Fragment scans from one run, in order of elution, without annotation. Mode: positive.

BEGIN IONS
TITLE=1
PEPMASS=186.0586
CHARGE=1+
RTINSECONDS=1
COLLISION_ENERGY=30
93.0577 12
106.0655 63
168.0483 23
186.0588 999
END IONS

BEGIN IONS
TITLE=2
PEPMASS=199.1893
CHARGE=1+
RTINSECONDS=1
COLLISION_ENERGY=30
74.0967 8
199.1894 999
END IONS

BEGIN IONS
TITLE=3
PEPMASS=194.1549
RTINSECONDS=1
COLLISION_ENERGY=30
98.0603 8
135.0445 62
194.1547 999
END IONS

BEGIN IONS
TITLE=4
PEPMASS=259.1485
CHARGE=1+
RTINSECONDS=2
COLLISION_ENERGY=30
113.8541 560
131.4115 626
169.0998 654
201.5335 999
END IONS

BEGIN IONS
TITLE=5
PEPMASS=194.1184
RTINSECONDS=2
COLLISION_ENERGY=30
98.0601 72
135.0445 387
194.1206 999
END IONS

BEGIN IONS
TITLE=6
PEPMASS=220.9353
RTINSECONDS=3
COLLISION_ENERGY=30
90.9770 999
142.9963 20
202.5284 25
END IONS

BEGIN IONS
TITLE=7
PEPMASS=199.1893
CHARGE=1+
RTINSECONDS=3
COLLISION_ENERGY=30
74.0966 12
199.1894 999
END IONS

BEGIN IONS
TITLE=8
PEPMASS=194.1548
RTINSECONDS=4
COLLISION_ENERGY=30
135.0445 64
194.1546 999
END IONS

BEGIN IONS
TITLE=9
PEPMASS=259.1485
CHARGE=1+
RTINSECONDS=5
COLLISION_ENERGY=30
89.0998 919
135.1461 944
190.0514 999
200.1111 986
END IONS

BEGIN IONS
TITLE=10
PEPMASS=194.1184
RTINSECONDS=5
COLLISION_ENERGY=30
98.0603 61
135.0446 372
194.1204 999
END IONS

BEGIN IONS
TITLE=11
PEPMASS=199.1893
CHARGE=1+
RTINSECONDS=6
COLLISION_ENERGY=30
74.0965 15
199.1895 999
END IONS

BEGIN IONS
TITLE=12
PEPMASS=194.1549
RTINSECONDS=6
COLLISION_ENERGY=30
135.0445 62
194.1547 999
END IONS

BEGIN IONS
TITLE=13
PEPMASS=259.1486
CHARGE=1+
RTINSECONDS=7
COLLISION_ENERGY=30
89.5687 736
177.4626 664
202.5290 999
END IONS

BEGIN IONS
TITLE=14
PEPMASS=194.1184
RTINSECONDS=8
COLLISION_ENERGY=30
98.0605 60
135.0445 372
194.1201 999
END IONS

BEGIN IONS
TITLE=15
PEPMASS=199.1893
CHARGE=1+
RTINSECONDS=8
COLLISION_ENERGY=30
74.0967 9
199.1895 999
END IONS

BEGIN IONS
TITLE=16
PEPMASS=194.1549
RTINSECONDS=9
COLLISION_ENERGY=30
98.0604 11
135.0445 63
194.1546 999
END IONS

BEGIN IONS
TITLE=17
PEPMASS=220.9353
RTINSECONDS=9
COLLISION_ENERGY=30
90.9770 999
END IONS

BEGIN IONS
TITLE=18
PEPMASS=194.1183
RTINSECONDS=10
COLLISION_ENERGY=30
98.0602 73
135.0445 412
194.1201 999
END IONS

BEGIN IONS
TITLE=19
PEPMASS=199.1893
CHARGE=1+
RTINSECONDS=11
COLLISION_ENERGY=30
74.0966 10
199.1894 999
END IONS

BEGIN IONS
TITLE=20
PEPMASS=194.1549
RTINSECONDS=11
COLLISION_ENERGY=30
98.0603 11
135.0445 75
194.1547 999
END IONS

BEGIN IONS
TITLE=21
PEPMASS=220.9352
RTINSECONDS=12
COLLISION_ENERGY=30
90.9770 999
142.9966 27
END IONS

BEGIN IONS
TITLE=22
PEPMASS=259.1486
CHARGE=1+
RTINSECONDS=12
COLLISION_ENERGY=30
101.8497 473
105.0884 422
131.9901 537
201.0382 999
END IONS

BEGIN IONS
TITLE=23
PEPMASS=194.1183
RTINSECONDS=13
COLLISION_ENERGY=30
98.0602 66
135.0445 382
194.1199 999
END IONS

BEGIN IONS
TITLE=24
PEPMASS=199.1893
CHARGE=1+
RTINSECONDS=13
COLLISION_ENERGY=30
74.0965 10
83.0858 7
199.1894 999
END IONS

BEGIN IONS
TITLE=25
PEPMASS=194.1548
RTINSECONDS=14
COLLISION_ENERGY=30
98.0602 10
135.0446 66
194.1546 999
END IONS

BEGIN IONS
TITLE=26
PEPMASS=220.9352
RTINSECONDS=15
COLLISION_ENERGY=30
90.9769 999
136.5200 21
144.3476 22
202.5263 22
END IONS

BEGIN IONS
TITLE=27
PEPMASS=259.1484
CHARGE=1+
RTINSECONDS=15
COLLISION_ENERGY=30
78.1126 817
85.1650 841
99.6685 981
132.7617 906
148.0700 999
END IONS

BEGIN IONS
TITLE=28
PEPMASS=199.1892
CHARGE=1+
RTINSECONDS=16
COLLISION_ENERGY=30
74.0966 10
100.0760 7
199.1894 999
END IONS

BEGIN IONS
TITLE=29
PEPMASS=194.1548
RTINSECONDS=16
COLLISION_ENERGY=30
98.0606 8
135.0445 61
194.1546 999
END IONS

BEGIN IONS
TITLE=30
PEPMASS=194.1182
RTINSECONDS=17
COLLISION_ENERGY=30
98.0602 52
135.0445 353
194.1202 999
END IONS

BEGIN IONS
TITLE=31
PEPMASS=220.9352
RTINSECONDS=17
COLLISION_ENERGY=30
90.9770 999
202.5333 27
END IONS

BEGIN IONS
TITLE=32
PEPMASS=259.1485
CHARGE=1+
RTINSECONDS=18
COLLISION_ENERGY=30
76.0919 771
93.9921 999
247.1337 811
252.1638 907
END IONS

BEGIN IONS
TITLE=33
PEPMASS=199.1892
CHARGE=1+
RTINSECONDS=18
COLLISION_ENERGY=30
74.0965 11
199.1894 999
END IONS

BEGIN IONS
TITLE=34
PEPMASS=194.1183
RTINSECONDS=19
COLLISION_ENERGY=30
98.0603 62
135.0445 356
194.1204 999
END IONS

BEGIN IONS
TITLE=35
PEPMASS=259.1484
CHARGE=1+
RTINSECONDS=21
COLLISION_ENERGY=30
80.0157 645
150.8079 654
202.5286 999
END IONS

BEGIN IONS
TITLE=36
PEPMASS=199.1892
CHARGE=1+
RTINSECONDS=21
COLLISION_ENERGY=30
74.0965 11
199.1894 999
END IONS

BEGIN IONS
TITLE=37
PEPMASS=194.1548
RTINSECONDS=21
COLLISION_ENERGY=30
135.0445 66
194.1546 999
END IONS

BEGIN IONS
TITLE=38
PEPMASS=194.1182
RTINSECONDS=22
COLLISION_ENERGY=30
98.0602 76
135.0445 382
194.1203 999
END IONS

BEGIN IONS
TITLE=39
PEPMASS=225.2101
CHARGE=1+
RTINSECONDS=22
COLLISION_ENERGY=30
88.1125 167
102.1281 999
END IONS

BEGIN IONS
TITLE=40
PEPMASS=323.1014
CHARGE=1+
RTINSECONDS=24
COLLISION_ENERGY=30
323.1017 999
END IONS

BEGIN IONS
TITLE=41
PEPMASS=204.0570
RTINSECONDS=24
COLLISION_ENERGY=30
85.0286 18
204.0569 999
END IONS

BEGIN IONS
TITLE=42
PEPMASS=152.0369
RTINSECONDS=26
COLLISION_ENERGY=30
110.0605 999
END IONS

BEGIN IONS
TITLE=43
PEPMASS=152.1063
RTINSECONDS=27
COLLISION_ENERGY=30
110.0604 999
134.0605 26
END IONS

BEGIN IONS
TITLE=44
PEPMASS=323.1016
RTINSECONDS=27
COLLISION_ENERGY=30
323.0111 6
323.1016 999
323.1414 34
323.1905 10
END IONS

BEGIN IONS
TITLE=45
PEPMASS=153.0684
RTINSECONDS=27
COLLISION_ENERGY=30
110.0605 355
111.0639 999
135.0642 33
END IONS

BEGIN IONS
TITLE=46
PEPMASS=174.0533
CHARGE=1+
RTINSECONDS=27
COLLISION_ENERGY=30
89.5583 58
174.0531 999
END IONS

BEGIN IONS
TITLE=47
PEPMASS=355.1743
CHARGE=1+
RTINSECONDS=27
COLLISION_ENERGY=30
163.0397 35
203.0534 12
355.1742 999
END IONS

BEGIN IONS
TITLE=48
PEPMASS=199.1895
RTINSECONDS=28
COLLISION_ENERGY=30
74.0966 11
83.0857 7
100.0759 10
199.1894 999
END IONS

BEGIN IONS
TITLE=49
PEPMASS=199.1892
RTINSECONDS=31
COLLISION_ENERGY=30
74.0967 8
83.0858 7
100.0758 7
199.1894 999
END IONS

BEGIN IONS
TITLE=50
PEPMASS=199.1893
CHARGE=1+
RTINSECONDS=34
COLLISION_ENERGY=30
74.0964 10
199.1895 999
END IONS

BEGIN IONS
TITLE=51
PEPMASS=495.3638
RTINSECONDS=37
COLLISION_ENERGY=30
76.0398 34
158.0823 34
163.1121 23
201.1653 22
215.1805 55
321.2587 70
339.2702 144
414.2378 24
414.3014 999
432.3112 198
END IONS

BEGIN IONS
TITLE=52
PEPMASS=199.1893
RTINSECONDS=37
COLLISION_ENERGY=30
74.0967 20
100.0759 8
196.9436 7
199.1893 999
END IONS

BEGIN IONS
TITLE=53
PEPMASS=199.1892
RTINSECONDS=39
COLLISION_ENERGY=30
74.0968 12
100.0760 7
199.1893 999
END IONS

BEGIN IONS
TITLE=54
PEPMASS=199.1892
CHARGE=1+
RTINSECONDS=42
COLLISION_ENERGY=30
74.0965 9
100.0760 7
199.1894 999
END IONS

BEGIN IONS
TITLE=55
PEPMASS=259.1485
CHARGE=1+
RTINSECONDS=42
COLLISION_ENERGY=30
93.1420 999
108.6261 957
116.7262 948
140.4273 995
END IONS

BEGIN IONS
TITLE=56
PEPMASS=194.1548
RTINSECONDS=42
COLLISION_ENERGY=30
98.0602 8
135.0444 64
194.1546 999
END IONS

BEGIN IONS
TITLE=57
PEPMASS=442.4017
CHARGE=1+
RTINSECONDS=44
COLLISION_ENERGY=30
102.1280 999
341.2827 26
END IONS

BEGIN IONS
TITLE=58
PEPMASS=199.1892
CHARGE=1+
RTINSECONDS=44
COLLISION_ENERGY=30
74.0968 13
83.0858 7
199.1895 999
END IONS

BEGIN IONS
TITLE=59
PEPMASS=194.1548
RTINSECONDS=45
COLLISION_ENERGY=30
98.0603 9
135.0445 73
194.1546 999
END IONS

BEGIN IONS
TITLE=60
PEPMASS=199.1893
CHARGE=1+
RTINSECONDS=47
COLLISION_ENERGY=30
74.0966 11
199.1895 999
END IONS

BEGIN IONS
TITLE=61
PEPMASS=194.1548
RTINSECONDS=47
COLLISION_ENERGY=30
98.0603 9
135.0444 63
194.1546 999
END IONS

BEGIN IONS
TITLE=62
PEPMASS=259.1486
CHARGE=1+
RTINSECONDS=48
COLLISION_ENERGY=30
120.0967 999
158.7730 916
END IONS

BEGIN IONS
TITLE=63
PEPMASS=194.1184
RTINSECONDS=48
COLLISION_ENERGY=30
98.0603 46
135.0444 372
194.1196 999
END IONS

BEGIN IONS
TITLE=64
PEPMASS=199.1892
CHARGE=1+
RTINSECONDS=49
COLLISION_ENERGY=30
74.0965 11
83.0858 8
199.1895 999
END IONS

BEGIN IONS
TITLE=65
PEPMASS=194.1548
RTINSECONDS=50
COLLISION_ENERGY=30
98.0602 10
135.0446 70
194.1546 999
END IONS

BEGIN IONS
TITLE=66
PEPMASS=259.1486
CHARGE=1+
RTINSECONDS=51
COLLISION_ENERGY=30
82.9677 911
83.8674 898
102.0887 769
182.2171 999
END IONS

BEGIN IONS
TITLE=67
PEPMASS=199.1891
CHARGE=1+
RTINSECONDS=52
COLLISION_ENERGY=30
74.0965 9
199.1894 999
END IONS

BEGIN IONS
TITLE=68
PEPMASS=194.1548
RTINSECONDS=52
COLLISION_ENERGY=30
98.0601 10
135.0445 63
194.1546 999
END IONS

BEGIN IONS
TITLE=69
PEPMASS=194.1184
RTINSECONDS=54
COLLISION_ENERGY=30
98.0601 61
135.0445 436
194.1208 999
END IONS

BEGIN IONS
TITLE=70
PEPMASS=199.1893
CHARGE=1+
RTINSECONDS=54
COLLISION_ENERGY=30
74.0968 11
199.1893 999
END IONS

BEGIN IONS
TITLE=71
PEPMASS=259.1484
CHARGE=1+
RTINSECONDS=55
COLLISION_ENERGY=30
91.0273 803
113.0556 950
139.8423 999
247.1286 823
END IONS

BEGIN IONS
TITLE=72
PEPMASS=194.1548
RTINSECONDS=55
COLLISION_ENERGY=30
98.0602 9
135.0444 61
194.1546 999
END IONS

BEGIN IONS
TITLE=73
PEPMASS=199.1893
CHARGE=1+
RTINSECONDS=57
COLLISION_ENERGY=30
74.0965 10
199.1895 999
END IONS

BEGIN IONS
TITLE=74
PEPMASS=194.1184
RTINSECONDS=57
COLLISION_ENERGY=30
135.0445 400
194.1197 999
END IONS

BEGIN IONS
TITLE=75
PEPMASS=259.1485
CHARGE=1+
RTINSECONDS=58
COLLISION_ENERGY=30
106.0249 999
231.9476 957
246.0517 958
END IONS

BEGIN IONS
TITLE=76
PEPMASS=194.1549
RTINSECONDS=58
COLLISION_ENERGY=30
98.0604 12
135.0446 68
194.1547 999
END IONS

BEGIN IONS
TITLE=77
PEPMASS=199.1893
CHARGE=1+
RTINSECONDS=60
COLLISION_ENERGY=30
74.0964 8
199.1894 999
END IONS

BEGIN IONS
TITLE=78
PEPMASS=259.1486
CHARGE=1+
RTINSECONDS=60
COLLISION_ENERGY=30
88.4017 795
95.2989 879
134.3733 999
163.4653 915
164.7793 923
202.5376 923
END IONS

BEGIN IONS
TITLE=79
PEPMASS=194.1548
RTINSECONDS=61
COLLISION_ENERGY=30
98.0602 10
135.0445 55
194.1546 999
END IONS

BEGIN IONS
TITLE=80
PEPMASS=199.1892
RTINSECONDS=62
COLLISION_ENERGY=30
74.0967 12
100.0761 7
199.1894 999
END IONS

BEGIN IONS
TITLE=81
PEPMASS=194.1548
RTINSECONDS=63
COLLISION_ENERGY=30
98.0599 9
135.0445 58
194.1546 999
END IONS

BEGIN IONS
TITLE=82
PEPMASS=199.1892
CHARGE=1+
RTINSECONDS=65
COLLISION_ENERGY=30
74.0966 9
199.1894 999
END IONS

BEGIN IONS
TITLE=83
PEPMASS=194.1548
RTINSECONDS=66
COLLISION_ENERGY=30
98.0603 12
135.0446 65
194.1546 999
END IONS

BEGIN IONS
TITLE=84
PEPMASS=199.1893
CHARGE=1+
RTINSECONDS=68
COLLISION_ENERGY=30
74.0968 12
199.1895 999
END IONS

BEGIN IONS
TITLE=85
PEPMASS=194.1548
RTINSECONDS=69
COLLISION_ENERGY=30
98.0603 12
135.0445 63
194.1546 999
END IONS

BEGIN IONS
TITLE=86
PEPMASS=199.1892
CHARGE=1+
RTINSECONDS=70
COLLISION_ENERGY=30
74.0966 10
199.1893 999
END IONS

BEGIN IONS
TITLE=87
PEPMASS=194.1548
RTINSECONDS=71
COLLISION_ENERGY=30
98.0602 9
135.0445 55
194.1547 999
END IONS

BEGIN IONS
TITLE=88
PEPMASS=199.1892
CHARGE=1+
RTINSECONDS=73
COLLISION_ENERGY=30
74.0966 10
199.1895 999
END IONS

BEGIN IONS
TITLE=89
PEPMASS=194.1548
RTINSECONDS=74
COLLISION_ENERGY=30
98.0603 10
135.0446 62
194.1547 999
END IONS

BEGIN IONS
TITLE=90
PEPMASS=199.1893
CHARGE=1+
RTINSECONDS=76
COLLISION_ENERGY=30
74.0966 11
98.1045 6
199.1894 999
END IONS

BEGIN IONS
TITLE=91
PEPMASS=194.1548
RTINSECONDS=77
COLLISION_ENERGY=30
98.0603 11
135.0445 65
194.1546 999
END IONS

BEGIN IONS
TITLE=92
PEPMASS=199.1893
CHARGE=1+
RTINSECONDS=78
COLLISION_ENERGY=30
74.0966 11
199.1894 999
END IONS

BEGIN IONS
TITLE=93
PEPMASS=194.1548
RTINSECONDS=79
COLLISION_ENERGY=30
98.0604 9
135.0446 62
194.1547 999
END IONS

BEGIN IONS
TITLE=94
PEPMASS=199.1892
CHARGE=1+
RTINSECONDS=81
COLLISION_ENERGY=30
74.0967 10
199.1894 999
END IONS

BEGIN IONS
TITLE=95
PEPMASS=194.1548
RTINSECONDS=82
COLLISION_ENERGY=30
98.0603 9
135.0445 63
194.1546 999
END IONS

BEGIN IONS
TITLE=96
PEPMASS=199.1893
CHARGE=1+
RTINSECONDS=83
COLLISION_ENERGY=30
74.0966 12
199.1894 999
END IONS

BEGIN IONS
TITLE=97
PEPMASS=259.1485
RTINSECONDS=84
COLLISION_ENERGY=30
95.3068 948
98.6809 862
100.7168 957
109.8385 956
124.5915 889
217.0618 999
END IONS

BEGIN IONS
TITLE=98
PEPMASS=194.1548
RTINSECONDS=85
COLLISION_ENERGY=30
98.0603 9
135.0445 58
194.1546 999
END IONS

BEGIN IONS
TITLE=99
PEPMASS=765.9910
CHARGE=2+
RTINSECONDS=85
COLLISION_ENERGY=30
86.0967 145
104.1073 999
146.9822 121
196.9112 48
313.2747 93
459.2495 861
460.2517 73
518.3231 758
519.3259 59
1013.6557 87
END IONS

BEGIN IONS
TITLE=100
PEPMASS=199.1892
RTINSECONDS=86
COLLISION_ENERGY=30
74.0965 12
196.8781 6
196.8989 6
199.1894 999
END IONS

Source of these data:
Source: Homo sapiens
MS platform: Thermo Q Exactive Plus Orbitrap
Study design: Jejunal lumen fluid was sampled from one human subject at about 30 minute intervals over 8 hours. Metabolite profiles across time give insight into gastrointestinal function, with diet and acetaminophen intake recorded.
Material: jejunum lumen supernatant
Method: CSH, positive mode
Time: time point 5
This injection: factor: Time point 5
Project: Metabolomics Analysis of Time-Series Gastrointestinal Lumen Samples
